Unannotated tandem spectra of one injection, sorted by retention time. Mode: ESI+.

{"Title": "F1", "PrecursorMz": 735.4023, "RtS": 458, "msms": [[131.084, 8], [195.119, 8], [210.137, 8], [239.084, 19], [243.124, 8], [251.245, 9], [266.170, 8], [295.681, 8], [328.810, 8], [477.338, 9], [615.439, 34], [616.447, 13], [631.420, 9], [634.456, 14], [635.449, 15], [655.493, 14], [732.420, 8], [735.392, 100]]}

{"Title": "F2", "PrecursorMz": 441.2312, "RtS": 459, "msms": [[105.066, 31], [107.087, 43], [113.051, 32], [119.084, 46], [128.067, 28], [153.091, 29], [177.128, 30], [191.178, 36], [206.141, 28], [217.195, 42], [331.212, 38], [361.340, 34], [374.208, 29], [387.267, 32], [401.300, 41], [423.363, 41], [439.319, 100], [439.359, 40]]}

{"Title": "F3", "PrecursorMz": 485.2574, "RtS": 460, "msms": [[121.099, 9], [130.061, 9], [133.093, 8], [141.926, 12], [161.095, 8], [177.089, 8], [229.147, 9], [242.142, 8], [255.207, 8], [288.177, 8], [331.256, 8], [441.218, 11], [441.811, 8], [469.341, 14], [482.367, 14], [483.299, 8], [483.364, 17], [485.253, 100]]}

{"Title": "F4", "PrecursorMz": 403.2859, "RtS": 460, "msms": [[95.088, 5], [119.083, 5], [120.092, 4], [121.101, 4], [137.993, 4], [140.992, 5], [142.092, 4], [149.059, 6], [161.123, 6], [177.165, 4], [201.004, 4], [257.244, 4], [264.182, 5], [283.264, 6], [363.180, 7], [365.138, 11], [401.265, 7], [403.281, 100]]}

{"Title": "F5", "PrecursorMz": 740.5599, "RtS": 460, "msms": [[99.045, 6], [105.070, 5], [107.086, 6], [151.112, 5], [309.278, 100], [310.281, 31], [323.224, 6], [337.103, 7], [365.136, 9], [427.248, 6], [435.210, 12], [442.229, 6], [459.250, 6], [513.356, 8], [723.519, 17], [724.533, 14], [736.425, 6], [740.553, 88]]}

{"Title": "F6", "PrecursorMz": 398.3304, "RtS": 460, "msms": [[97.067, 13], [107.069, 19], [123.078, 16], [141.090, 100], [142.078, 8], [149.129, 8], [159.018, 8], [163.151, 8], [186.131, 7], [187.036, 7], [213.169, 7], [242.087, 8], [332.176, 11], [349.193, 8], [363.286, 11], [383.324, 11], [395.370, 8], [398.326, 12]]}

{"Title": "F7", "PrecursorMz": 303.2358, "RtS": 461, "msms": [[120.085, 13], [129.071, 36], [141.076, 15], [161.097, 33], [163.144, 14], [175.152, 25], [187.113, 17], [189.163, 13], [195.138, 15], [201.129, 13], [201.159, 13], [219.136, 13], [229.159, 12], [257.194, 19], [258.191, 13], [267.211, 32], [285.222, 28], [303.233, 100]]}

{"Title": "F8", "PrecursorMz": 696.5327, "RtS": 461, "msms": [[133.086, 7], [151.100, 7], [179.180, 8], [223.157, 8], [265.167, 11], [309.279, 100], [310.279, 46], [338.124, 9], [343.163, 8], [360.217, 8], [365.139, 14], [390.239, 7], [395.272, 7], [417.716, 7], [425.325, 7], [679.492, 12], [680.496, 8], [696.523, 84]]}

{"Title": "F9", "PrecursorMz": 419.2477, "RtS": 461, "msms": [[109.062, 9], [137.133, 8], [139.145, 9], [149.025, 8], [171.138, 9], [195.122, 8], [205.084, 9], [239.199, 8], [245.187, 8], [246.150, 9], [277.185, 8], [304.198, 8], [337.338, 8], [339.286, 100], [340.286, 21], [345.328, 9], [351.225, 8], [399.318, 9]]}

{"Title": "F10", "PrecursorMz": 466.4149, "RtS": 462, "msms": [[133.086, 11], [177.091, 10], [177.110, 14], [181.080, 6], [187.099, 5], [210.144, 5], [239.152, 19], [299.292, 6], [307.257, 5], [336.175, 10], [343.317, 6], [383.306, 8], [405.361, 6], [421.349, 5], [449.385, 100], [450.386, 27], [451.391, 6], [466.412, 7]]}

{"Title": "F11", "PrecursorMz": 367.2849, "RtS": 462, "msms": [[123.080, 2], [145.020, 2], [220.209, 1], [232.870, 2], [243.100, 4], [244.106, 2], [253.181, 2], [267.232, 2], [269.000, 2], [282.150, 1], [306.247, 2], [326.155, 2], [352.301, 1], [364.882, 1], [364.935, 2], [365.135, 100], [365.266, 3], [367.283, 28]]}

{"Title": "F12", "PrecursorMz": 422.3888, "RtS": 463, "msms": [[113.134, 6], [121.103, 6], [133.085, 24], [134.094, 7], [135.116, 6], [153.167, 7], [177.112, 10], [179.172, 6], [195.124, 30], [221.139, 6], [239.199, 11], [339.290, 8], [340.290, 14], [357.197, 6], [375.329, 10], [403.330, 9], [405.357, 100], [406.360, 27]]}

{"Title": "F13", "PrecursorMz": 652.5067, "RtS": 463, "msms": [[102.077, 10], [110.098, 10], [111.049, 9], [112.085, 9], [115.079, 10], [125.100, 10], [189.127, 9], [276.153, 11], [309.278, 54], [310.284, 18], [337.105, 100], [338.110, 26], [339.105, 14], [371.222, 9], [635.468, 14], [636.465, 14], [650.444, 14], [652.501, 60]]}

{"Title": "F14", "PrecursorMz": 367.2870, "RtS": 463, "msms": [[121.105, 2], [131.079, 1], [150.097, 2], [151.149, 2], [155.071, 2], [179.081, 2], [195.069, 2], [217.039, 2], [229.189, 2], [243.104, 3], [273.255, 2], [326.169, 2], [329.182, 2], [339.848, 2], [348.257, 2], [364.806, 2], [365.135, 100], [367.284, 11]]}

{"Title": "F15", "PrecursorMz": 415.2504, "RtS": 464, "msms": [[107.074, 95], [117.095, 63], [126.998, 58], [134.104, 71], [187.025, 58], [191.099, 63], [227.179, 63], [235.240, 63], [239.236, 95], [251.176, 79], [285.258, 66], [317.306, 100], [318.300, 92], [375.267, 71], [378.320, 66], [379.322, 71], [381.296, 58], [396.359, 61]]}

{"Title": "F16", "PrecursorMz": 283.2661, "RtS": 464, "msms": [[111.086, 30], [111.117, 27], [113.095, 15], [123.117, 22], [124.121, 18], [125.097, 22], [127.058, 17], [135.115, 27], [139.122, 14], [149.134, 23], [153.125, 40], [163.144, 22], [168.141, 23], [177.162, 21], [179.185, 14], [247.240, 100], [251.132, 15], [265.253, 40]]}

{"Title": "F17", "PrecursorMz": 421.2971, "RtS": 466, "msms": [[111.089, 5], [133.083, 6], [137.135, 5], [142.991, 5], [149.129, 5], [170.992, 6], [238.238, 6], [299.255, 6], [339.179, 5], [339.293, 9], [341.177, 6], [377.317, 5], [381.199, 7], [383.271, 6], [385.316, 5], [405.305, 6], [405.359, 8], [421.292, 100]]}

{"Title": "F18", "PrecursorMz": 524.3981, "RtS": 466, "msms": [[121.065, 36], [125.092, 55], [133.097, 52], [149.134, 34], [152.111, 34], [223.160, 42], [263.242, 34], [274.279, 33], [280.259, 37], [296.259, 36], [297.284, 36], [480.377, 33], [481.352, 38], [489.356, 49], [521.350, 100], [522.219, 41], [522.343, 37], [522.383, 40]]}

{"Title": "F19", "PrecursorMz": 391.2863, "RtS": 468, "msms": [[113.063, 2], [119.085, 2], [135.114, 2], [149.057, 3], [159.113, 2], [195.136, 2], [227.199, 7], [228.208, 2], [251.044, 2], [255.210, 3], [272.228, 2], [296.269, 2], [313.256, 2], [368.285, 2], [373.309, 2], [378.656, 2], [389.305, 2], [391.281, 100]]}

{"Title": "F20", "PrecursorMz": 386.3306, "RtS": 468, "msms": [[95.085, 11], [97.066, 32], [111.116, 7], [123.080, 45], [141.091, 100], [142.057, 9], [142.097, 18], [145.118, 7], [189.160, 7], [211.205, 16], [241.218, 8], [251.196, 11], [295.266, 12], [351.286, 27], [352.291, 11], [369.298, 15], [370.309, 10], [376.813, 9]]}

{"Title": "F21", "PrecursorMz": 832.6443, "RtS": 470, "msms": [[114.102, 4], [125.094, 4], [128.062, 4], [133.087, 5], [171.120, 5], [177.114, 4], [221.142, 5], [240.999, 4], [254.112, 4], [375.290, 5], [409.297, 5], [429.254, 6], [498.285, 4], [521.343, 5], [633.429, 5], [815.616, 20], [816.618, 9], [832.633, 100]]}

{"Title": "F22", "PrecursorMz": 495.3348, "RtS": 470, "msms": [[109.101, 7], [147.118, 8], [181.117, 9], [221.157, 7], [247.152, 7], [283.260, 7], [287.199, 9], [300.219, 7], [309.263, 8], [321.147, 7], [363.163, 7], [401.219, 8], [423.396, 9], [429.230, 11], [475.316, 9], [479.352, 10], [493.329, 10], [495.331, 100]]}

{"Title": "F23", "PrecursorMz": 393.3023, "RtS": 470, "msms": [[105.064, 6], [128.060, 6], [129.072, 6], [131.084, 6], [141.974, 6], [145.098, 9], [147.114, 6], [149.025, 9], [149.129, 5], [151.076, 6], [177.109, 5], [195.113, 7], [234.164, 6], [351.255, 8], [361.025, 6], [387.737, 7], [391.281, 30], [393.297, 100]]}

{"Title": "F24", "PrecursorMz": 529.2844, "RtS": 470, "msms": [[95.086, 5], [99.049, 5], [107.083, 5], [167.065, 6], [229.155, 5], [261.185, 5], [265.178, 5], [287.197, 7], [288.199, 7], [291.148, 6], [362.216, 5], [371.257, 7], [395.228, 5], [398.289, 6], [405.294, 5], [431.285, 10], [527.368, 10], [529.280, 100]]}

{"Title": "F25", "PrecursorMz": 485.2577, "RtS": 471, "msms": [[138.103, 2], [141.113, 4], [142.936, 10], [143.085, 3], [165.087, 3], [195.121, 6], [207.093, 2], [239.236, 3], [271.232, 2], [303.224, 2], [308.289, 2], [313.299, 2], [451.844, 2], [466.357, 3], [482.364, 6], [483.291, 2], [483.376, 10], [485.252, 100]]}

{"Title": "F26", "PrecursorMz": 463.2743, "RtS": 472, "msms": [[107.079, 3], [125.134, 4], [134.085, 3], [173.144, 3], [177.096, 3], [204.111, 4], [223.062, 6], [244.173, 3], [297.282, 7], [309.285, 6], [325.280, 3], [357.201, 3], [362.334, 6], [383.313, 100], [384.315, 12], [425.355, 3], [460.305, 3], [461.322, 6]]}

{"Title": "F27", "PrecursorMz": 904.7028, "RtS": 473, "msms": [[115.108, 8], [138.059, 6], [161.093, 7], [173.151, 11], [174.129, 6], [177.094, 6], [209.018, 6], [231.196, 11], [365.129, 8], [383.308, 8], [463.265, 9], [465.286, 7], [477.351, 7], [485.245, 13], [486.252, 15], [487.279, 6], [513.348, 10], [904.694, 100]]}

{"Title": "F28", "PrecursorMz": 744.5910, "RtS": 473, "msms": [[133.088, 5], [177.116, 5], [178.114, 2], [221.137, 3], [227.161, 2], [337.103, 3], [357.333, 3], [365.131, 4], [395.244, 2], [485.247, 3], [647.468, 2], [705.508, 2], [727.549, 14], [728.560, 8], [729.563, 2], [740.980, 2], [741.498, 3], [744.582, 100]]}

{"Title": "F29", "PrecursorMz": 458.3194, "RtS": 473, "msms": [[101.059, 5], [109.099, 4], [113.098, 4], [125.098, 5], [133.087, 8], [149.134, 5], [151.096, 29], [177.136, 4], [243.205, 4], [247.212, 5], [272.261, 4], [317.292, 5], [323.254, 6], [341.283, 5], [361.331, 100], [362.333, 17], [363.335, 5], [439.344, 7]]}

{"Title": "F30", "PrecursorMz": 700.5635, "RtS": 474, "msms": [[221.141, 4], [313.310, 8], [337.098, 3], [343.146, 2], [357.343, 5], [366.266, 2], [397.245, 2], [431.180, 2], [459.273, 3], [460.283, 3], [472.135, 2], [486.250, 3], [604.434, 3], [683.528, 23], [684.535, 6], [685.540, 3], [698.457, 4], [700.558, 100]]}

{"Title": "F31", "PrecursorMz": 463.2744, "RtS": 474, "msms": [[99.043, 6], [177.089, 7], [178.130, 4], [206.179, 5], [223.065, 5], [223.181, 5], [281.049, 4], [318.327, 4], [325.272, 6], [336.221, 4], [346.230, 4], [383.181, 5], [383.314, 100], [384.316, 50], [385.318, 8], [402.352, 5], [403.359, 5], [425.339, 6]]}

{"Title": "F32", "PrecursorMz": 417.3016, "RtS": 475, "msms": [[91.054, 6], [105.037, 12], [105.071, 13], [135.119, 7], [141.096, 8], [175.149, 7], [190.009, 6], [198.189, 6], [253.208, 10], [364.168, 6], [379.144, 9], [379.807, 7], [396.361, 8], [399.318, 11], [406.250, 6], [414.388, 7], [415.345, 11], [417.299, 100]]}

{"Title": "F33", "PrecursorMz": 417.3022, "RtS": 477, "msms": [[91.056, 1], [105.032, 3], [135.112, 1], [143.094, 1], [149.060, 21], [150.059, 2], [175.064, 1], [191.176, 2], [219.218, 1], [228.978, 1], [253.215, 16], [254.220, 4], [255.216, 1], [353.312, 1], [399.317, 1], [415.167, 1], [415.283, 2], [417.297, 100]]}

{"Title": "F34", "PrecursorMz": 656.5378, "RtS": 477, "msms": [[109.037, 7], [158.029, 7], [177.114, 11], [241.122, 7], [309.145, 7], [313.308, 13], [347.224, 15], [351.194, 7], [365.234, 15], [366.239, 9], [415.253, 8], [416.260, 10], [523.390, 7], [618.457, 7], [639.504, 46], [640.499, 18], [641.514, 11], [656.528, 100]]}

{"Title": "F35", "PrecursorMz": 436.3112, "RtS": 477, "msms": [[91.054, 3], [105.033, 17], [106.038, 9], [107.084, 4], [111.119, 3], [123.120, 4], [143.030, 3], [149.059, 82], [150.064, 11], [163.080, 4], [209.198, 4], [211.096, 5], [253.217, 100], [254.223, 15], [365.240, 3], [391.334, 5], [393.206, 3], [421.355, 3]]}

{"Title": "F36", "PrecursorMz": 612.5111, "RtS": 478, "msms": [[125.132, 2], [133.085, 7], [141.112, 2], [177.112, 7], [221.137, 6], [225.256, 3], [265.162, 4], [313.310, 7], [353.220, 2], [357.336, 7], [371.227, 7], [507.425, 2], [577.487, 2], [595.477, 47], [596.482, 18], [597.482, 5], [598.497, 2], [612.504, 100]]}

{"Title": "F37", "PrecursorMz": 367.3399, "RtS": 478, "msms": [[117.071, 3], [131.085, 4], [133.101, 6], [142.076, 3], [145.102, 7], [147.116, 7], [159.117, 7], [175.148, 3], [185.132, 4], [187.147, 3], [201.161, 5], [213.168, 3], [237.045, 3], [241.190, 3], [243.107, 4], [351.320, 3], [365.136, 100], [367.335, 44]]}

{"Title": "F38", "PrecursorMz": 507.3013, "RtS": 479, "msms": [[111.118, 4], [118.942, 4], [127.074, 4], [135.968, 4], [147.075, 4], [179.020, 4], [215.901, 4], [311.250, 4], [313.308, 4], [405.361, 5], [406.360, 5], [407.369, 4], [426.158, 4], [427.135, 4], [427.338, 100], [428.342, 37], [429.344, 10], [505.338, 4]]}

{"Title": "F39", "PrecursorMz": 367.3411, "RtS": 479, "msms": [[91.054, 2], [112.104, 2], [117.071, 2], [123.118, 2], [127.079, 2], [145.100, 4], [147.118, 2], [165.164, 2], [191.082, 2], [207.179, 2], [219.209, 2], [243.099, 4], [259.246, 3], [285.251, 2], [286.145, 2], [336.699, 3], [364.016, 3], [365.135, 100]]}

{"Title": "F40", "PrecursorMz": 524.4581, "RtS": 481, "msms": [[97.100, 7], [133.084, 14], [135.114, 7], [177.113, 12], [225.262, 8], [265.171, 7], [275.215, 7], [283.174, 29], [284.183, 9], [313.308, 14], [314.306, 8], [443.317, 10], [489.354, 6], [507.425, 100], [508.429, 38], [509.430, 9], [521.333, 7], [522.378, 7]]}

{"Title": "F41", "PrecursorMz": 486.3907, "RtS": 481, "msms": [[106.067, 4], [109.105, 4], [113.146, 4], [117.069, 4], [141.116, 7], [163.149, 4], [195.121, 6], [202.031, 4], [211.107, 5], [299.224, 7], [363.220, 5], [405.196, 4], [405.358, 18], [406.356, 14], [453.358, 4], [455.342, 4], [484.352, 6], [486.384, 100]]}

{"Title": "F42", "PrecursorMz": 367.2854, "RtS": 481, "msms": [[105.042, 2], [105.072, 3], [109.115, 2], [111.121, 2], [145.102, 3], [159.115, 2], [171.112, 2], [211.151, 2], [213.165, 2], [230.938, 2], [243.098, 2], [244.094, 2], [255.213, 2], [284.804, 2], [306.348, 2], [353.699, 2], [365.136, 100], [367.281, 55]]}

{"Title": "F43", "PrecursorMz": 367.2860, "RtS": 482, "msms": [[105.070, 2], [133.102, 3], [134.101, 2], [146.109, 2], [147.118, 2], [160.118, 2], [181.031, 2], [202.158, 2], [205.200, 2], [207.212, 2], [219.030, 2], [241.196, 2], [243.102, 3], [257.228, 2], [326.205, 2], [351.250, 2], [365.135, 100], [365.315, 3]]}

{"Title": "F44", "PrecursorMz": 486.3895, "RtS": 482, "msms": [[105.071, 15], [133.083, 22], [141.112, 23], [143.085, 13], [155.076, 14], [161.134, 13], [169.014, 16], [177.097, 13], [191.063, 13], [195.121, 18], [211.142, 13], [242.167, 13], [256.161, 14], [371.260, 13], [405.194, 21], [405.358, 43], [406.366, 22], [486.384, 100]]}

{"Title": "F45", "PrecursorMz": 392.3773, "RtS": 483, "msms": [[95.084, 8], [107.068, 22], [113.140, 9], [117.086, 7], [129.063, 8], [133.086, 20], [151.096, 89], [152.100, 16], [153.162, 8], [163.985, 8], [216.152, 9], [269.283, 10], [318.249, 7], [367.248, 10], [371.203, 9], [375.346, 100], [376.349, 24], [377.350, 13]]}

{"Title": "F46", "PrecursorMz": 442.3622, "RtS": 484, "msms": [[91.054, 51], [135.045, 56], [141.116, 60], [149.058, 93], [161.090, 47], [165.125, 47], [171.034, 49], [179.179, 64], [189.149, 60], [197.121, 62], [244.086, 51], [279.234, 78], [289.210, 47], [373.312, 51], [391.343, 51], [409.343, 100], [413.083, 53], [423.481, 51]]}

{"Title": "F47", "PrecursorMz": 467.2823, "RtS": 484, "msms": [[133.099, 5], [177.098, 6], [177.113, 6], [195.107, 5], [239.149, 7], [251.238, 5], [257.206, 5], [343.206, 5], [343.282, 6], [359.221, 5], [367.404, 5], [413.063, 5], [415.264, 5], [449.381, 9], [465.290, 8], [465.324, 5], [465.372, 8], [467.277, 100]]}

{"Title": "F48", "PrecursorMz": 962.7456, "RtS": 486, "msms": [[115.109, 5], [163.111, 5], [173.151, 16], [174.161, 5], [211.159, 5], [231.196, 16], [289.232, 5], [291.221, 6], [331.252, 5], [383.327, 7], [455.303, 5], [481.300, 7], [482.316, 5], [513.351, 6], [573.302, 6], [945.695, 7], [957.547, 6], [962.736, 100]]}

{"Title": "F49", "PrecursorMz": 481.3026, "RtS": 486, "msms": [[91.054, 11], [95.088, 8], [98.069, 8], [109.101, 8], [131.085, 8], [141.113, 12], [152.997, 8], [159.119, 8], [170.120, 9], [170.995, 7], [173.155, 11], [204.185, 7], [263.123, 7], [291.212, 8], [383.329, 100], [384.335, 32], [462.369, 9], [481.299, 40]]}

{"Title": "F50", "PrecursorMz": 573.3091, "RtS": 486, "msms": [[95.085, 10], [125.060, 7], [133.086, 9], [142.937, 14], [205.155, 8], [209.159, 8], [219.221, 8], [263.046, 8], [282.203, 8], [337.105, 8], [351.213, 10], [381.288, 8], [437.342, 9], [449.322, 13], [469.374, 8], [538.465, 8], [571.402, 13], [573.302, 100]]}

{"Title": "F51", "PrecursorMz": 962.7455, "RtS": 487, "msms": [[124.055, 4], [173.152, 15], [195.124, 5], [224.147, 5], [231.197, 10], [273.157, 6], [289.242, 7], [348.275, 8], [384.794, 5], [546.377, 5], [563.386, 4], [573.306, 6], [574.313, 5], [575.247, 4], [580.448, 5], [617.348, 5], [920.441, 5], [962.731, 100]]}

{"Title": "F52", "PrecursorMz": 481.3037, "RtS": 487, "msms": [[105.072, 8], [107.084, 9], [115.117, 10], [154.124, 9], [173.153, 14], [175.132, 15], [176.113, 8], [275.179, 9], [291.216, 8], [296.314, 9], [305.193, 9], [356.209, 9], [383.330, 100], [384.333, 26], [463.394, 11], [479.241, 12], [479.339, 11], [481.298, 53]]}

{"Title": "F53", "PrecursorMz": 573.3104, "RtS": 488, "msms": [[141.110, 8], [142.940, 10], [149.010, 9], [151.029, 10], [159.110, 8], [169.192, 9], [265.094, 9], [283.179, 17], [361.267, 9], [446.916, 11], [453.345, 9], [509.995, 9], [528.001, 10], [537.501, 12], [550.939, 9], [562.928, 10], [571.376, 12], [573.302, 100]]}

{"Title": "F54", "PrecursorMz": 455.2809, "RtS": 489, "msms": [[96.087, 3], [113.098, 4], [137.133, 3], [141.114, 8], [159.063, 4], [162.134, 4], [163.065, 3], [175.154, 5], [187.153, 3], [191.099, 3], [261.105, 3], [267.261, 3], [319.232, 3], [373.190, 4], [413.293, 3], [441.365, 4], [453.318, 3], [455.275, 100]]}

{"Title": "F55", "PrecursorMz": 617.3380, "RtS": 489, "msms": [[88.041, 4], [107.083, 4], [121.096, 5], [137.095, 4], [142.941, 8], [213.989, 4], [222.083, 5], [265.100, 5], [338.127, 5], [361.271, 5], [399.234, 6], [497.380, 13], [498.371, 8], [540.068, 5], [563.212, 5], [615.390, 6], [615.461, 5], [617.329, 100]]}

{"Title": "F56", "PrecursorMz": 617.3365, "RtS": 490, "msms": [[104.993, 5], [105.070, 5], [115.113, 5], [142.936, 13], [151.035, 9], [159.093, 5], [195.054, 7], [203.186, 5], [239.086, 10], [243.120, 6], [253.257, 5], [278.215, 5], [361.278, 10], [497.383, 11], [513.378, 10], [539.479, 7], [542.270, 5], [617.330, 100]]}

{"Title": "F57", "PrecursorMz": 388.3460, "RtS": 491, "msms": [[107.077, 4], [111.082, 2], [121.100, 3], [143.104, 2], [145.122, 7], [149.134, 4], [163.131, 10], [164.138, 3], [184.172, 2], [191.179, 4], [192.180, 2], [209.188, 5], [253.216, 100], [254.218, 25], [255.222, 5], [281.247, 4], [353.299, 2], [371.319, 6]]}

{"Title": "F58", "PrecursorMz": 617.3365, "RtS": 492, "msms": [[109.095, 6], [142.942, 11], [167.001, 7], [169.040, 7], [178.122, 7], [209.150, 8], [241.107, 7], [243.114, 7], [283.109, 7], [336.695, 6], [337.105, 6], [405.300, 8], [497.373, 13], [498.391, 9], [499.333, 6], [513.373, 8], [572.420, 8], [617.330, 100]]}

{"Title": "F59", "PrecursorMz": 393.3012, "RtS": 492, "msms": [[95.088, 7], [110.106, 6], [134.088, 6], [140.994, 6], [183.213, 6], [195.122, 10], [196.120, 5], [230.147, 7], [251.041, 6], [252.040, 5], [255.223, 5], [256.212, 5], [333.369, 5], [350.271, 5], [377.325, 7], [393.297, 100]]}

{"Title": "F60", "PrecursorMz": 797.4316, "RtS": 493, "msms": [[91.057, 6], [105.068, 6], [149.122, 7], [163.070, 6], [249.810, 6], [253.143, 6], [275.215, 5], [365.136, 100], [366.138, 20], [367.142, 6], [455.276, 74], [456.279, 30], [459.292, 6], [462.327, 6], [483.356, 6], [515.227, 6], [661.360, 9], [677.503, 6]]}

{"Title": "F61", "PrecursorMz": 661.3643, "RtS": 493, "msms": [[142.940, 2], [195.059, 1], [239.085, 4], [241.105, 1], [265.103, 3], [283.112, 1], [287.144, 2], [309.125, 2], [361.265, 1], [381.292, 1], [541.407, 15], [542.410, 6], [557.400, 2], [581.395, 1], [582.411, 1], [582.487, 2], [659.466, 2], [661.357, 100]]}

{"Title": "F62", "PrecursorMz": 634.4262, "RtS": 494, "msms": [[127.148, 6], [133.085, 6], [141.114, 8], [265.165, 6], [327.209, 5], [343.324, 8], [537.436, 23], [538.443, 16], [554.461, 100], [555.468, 31], [556.468, 13], [559.415, 26], [617.417, 6], [629.450, 8], [631.415, 6], [631.474, 5], [631.588, 5], [632.555, 6]]}

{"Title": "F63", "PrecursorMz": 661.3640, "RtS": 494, "msms": [[107.007, 1], [142.940, 2], [195.059, 1], [221.075, 1], [239.087, 3], [265.101, 1], [283.112, 1], [284.116, 1], [317.238, 1], [541.407, 17], [542.409, 5], [557.396, 1], [559.399, 1], [581.398, 1], [581.462, 1], [582.404, 2], [582.483, 1], [661.356, 100]]}

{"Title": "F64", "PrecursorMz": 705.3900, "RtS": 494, "msms": [[131.006, 2], [163.079, 3], [237.069, 4], [239.086, 7], [266.108, 2], [283.106, 3], [365.135, 32], [366.140, 9], [367.144, 3], [375.198, 3], [463.854, 3], [585.432, 28], [586.437, 11], [603.442, 3], [604.456, 6], [605.449, 4], [625.423, 5], [705.381, 100]]}

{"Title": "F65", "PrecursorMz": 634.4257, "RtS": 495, "msms": [[111.119, 6], [143.094, 5], [217.092, 5], [265.165, 6], [287.259, 5], [303.068, 5], [444.280, 5], [537.440, 36], [538.439, 12], [539.442, 8], [552.200, 6], [554.460, 100], [555.465, 38], [556.466, 7], [559.420, 19], [628.952, 8], [629.949, 5], [630.570, 5]]}

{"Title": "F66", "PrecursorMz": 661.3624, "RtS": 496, "msms": [[107.083, 8], [113.060, 5], [119.001, 5], [135.112, 5], [142.943, 7], [195.060, 8], [239.085, 8], [283.105, 9], [287.145, 7], [305.214, 5], [317.260, 5], [361.269, 6], [365.140, 5], [541.404, 21], [542.408, 10], [581.454, 9], [582.519, 5], [661.356, 100]]}

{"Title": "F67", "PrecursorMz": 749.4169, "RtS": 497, "msms": [[261.107, 2], [269.724, 2], [287.142, 4], [309.125, 3], [361.256, 3], [365.132, 4], [397.181, 2], [569.838, 2], [585.441, 3], [586.425, 2], [629.457, 24], [630.461, 14], [631.461, 3], [647.467, 3], [648.469, 8], [649.477, 4], [747.908, 3], [749.407, 100]]}

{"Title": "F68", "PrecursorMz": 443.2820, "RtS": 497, "msms": [[97.097, 9], [123.118, 9], [135.080, 10], [143.070, 8], [176.158, 9], [191.176, 10], [197.149, 9], [221.195, 9], [227.209, 9], [245.193, 10], [247.202, 8], [253.207, 9], [267.262, 11], [268.267, 9], [401.267, 9], [409.317, 9], [427.351, 11], [443.276, 100]]}

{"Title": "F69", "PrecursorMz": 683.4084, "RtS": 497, "msms": [[233.176, 7], [269.728, 6], [316.687, 6], [337.109, 10], [338.110, 9], [340.116, 6], [357.295, 6], [365.134, 26], [366.136, 11], [367.144, 8], [383.131, 6], [587.463, 9], [598.486, 9], [600.493, 7], [603.445, 100], [604.447, 35], [605.434, 9], [680.479, 7]]}

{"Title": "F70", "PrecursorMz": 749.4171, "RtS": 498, "msms": [[195.066, 2], [239.081, 3], [243.117, 2], [283.112, 4], [287.145, 3], [331.174, 2], [353.165, 2], [449.323, 2], [497.380, 2], [585.436, 2], [629.458, 30], [630.462, 14], [631.470, 3], [645.457, 3], [647.480, 2], [648.475, 8], [649.482, 4], [749.408, 100]]}

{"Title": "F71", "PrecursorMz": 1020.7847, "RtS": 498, "msms": [[100.080, 8], [115.115, 9], [231.189, 13], [289.237, 12], [341.158, 8], [353.999, 8], [367.290, 7], [418.272, 8], [543.358, 8], [741.619, 8], [745.529, 8], [771.590, 8], [775.107, 9], [881.459, 12], [927.606, 15], [1017.577, 9], [1017.698, 9], [1020.775, 100]]}

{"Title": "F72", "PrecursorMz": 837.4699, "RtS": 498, "msms": [[201.108, 4], [239.078, 3], [295.213, 4], [327.141, 4], [331.165, 4], [379.318, 4], [419.309, 5], [443.270, 5], [496.024, 4], [619.435, 4], [717.509, 25], [718.519, 7], [735.528, 5], [736.523, 22], [737.530, 10], [738.516, 5], [793.438, 4], [837.460, 100]]}

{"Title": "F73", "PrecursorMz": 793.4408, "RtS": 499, "msms": [[212.983, 5], [239.090, 7], [255.226, 4], [265.108, 4], [267.255, 4], [283.120, 7], [345.062, 4], [419.237, 4], [436.386, 4], [576.464, 4], [583.989, 4], [673.486, 53], [674.490, 13], [691.500, 5], [692.502, 14], [693.509, 9], [694.504, 4], [793.434, 100]]}

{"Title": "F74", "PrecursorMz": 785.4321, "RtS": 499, "msms": [[189.034, 2], [267.014, 2], [331.107, 2], [365.137, 100], [366.137, 19], [367.142, 3], [368.155, 2], [437.321, 2], [443.277, 41], [444.281, 19], [445.279, 5], [478.877, 2], [686.541, 16], [687.548, 7], [688.547, 3], [691.495, 43], [692.501, 14], [693.514, 2]]}

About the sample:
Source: Homo sapiens
Instrument: maXis
Study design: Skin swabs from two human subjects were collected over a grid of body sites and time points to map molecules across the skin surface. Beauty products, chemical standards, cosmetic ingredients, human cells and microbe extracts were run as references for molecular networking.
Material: skin swab
Study: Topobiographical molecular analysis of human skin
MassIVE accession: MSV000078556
